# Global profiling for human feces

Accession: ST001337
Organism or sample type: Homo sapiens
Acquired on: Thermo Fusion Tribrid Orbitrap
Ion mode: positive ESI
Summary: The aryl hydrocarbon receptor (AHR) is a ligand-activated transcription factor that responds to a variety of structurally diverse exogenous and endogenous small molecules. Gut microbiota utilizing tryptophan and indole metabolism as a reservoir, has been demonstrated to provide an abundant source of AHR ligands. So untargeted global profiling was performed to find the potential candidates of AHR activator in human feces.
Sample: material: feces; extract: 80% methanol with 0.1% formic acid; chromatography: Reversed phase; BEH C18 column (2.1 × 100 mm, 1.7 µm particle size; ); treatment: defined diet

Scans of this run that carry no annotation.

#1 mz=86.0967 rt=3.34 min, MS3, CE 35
+++ 25-100%: [57.0577 70.9453]

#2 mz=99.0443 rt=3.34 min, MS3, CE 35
+++ 25-100%: [53.1467 54.0205 54.4765 54.7018 58.4586 59.6345 65.4052 68.4774 70.9624 71.5591 77.8275 80.1460 83.8409 85.6251 85.8129 89.0111 90.5418 94.8937]

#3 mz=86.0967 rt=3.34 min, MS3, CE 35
+++ 25-100%: [70.1332 86.0968]

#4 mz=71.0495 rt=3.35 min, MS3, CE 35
+++ 25-100%: [50.2131 51.3416 55.4841 56.9752 57.3217 57.9524 59.2227 59.3076 59.8973 60.0280 60.2295 61.5135 63.4166 64.3918 68.2242 69.1652 69.2143]

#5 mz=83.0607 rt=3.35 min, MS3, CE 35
+++ 25-100%: [56.0499 83.0605]
++ 5-25%: [53.8876 64.5182 70.5746]

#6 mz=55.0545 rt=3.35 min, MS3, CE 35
+++ 25-100%: [50.2753 51.4023 53.0481]

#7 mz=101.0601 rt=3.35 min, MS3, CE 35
+++ 25-100%: [55.0547 59.5386 88.7150]

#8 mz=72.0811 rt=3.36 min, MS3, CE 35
+++ 25-100%: [72.0810]
++ 5-25%: [55.0546 56.0494 57.0575 70.0653]

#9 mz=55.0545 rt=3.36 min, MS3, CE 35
+++ 25-100%: [50.1469 50.2251 50.3895 51.0762 52.8557 53.3406]

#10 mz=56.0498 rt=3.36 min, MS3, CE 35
+++ 25-100%: [54.3896 56.0500]

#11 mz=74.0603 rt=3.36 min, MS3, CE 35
+++ 25-100%: [56.0498]
++ 5-25%: [64.8988 67.1868]

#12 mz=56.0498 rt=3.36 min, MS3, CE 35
+++ 25-100%: [50.1944 51.0793]
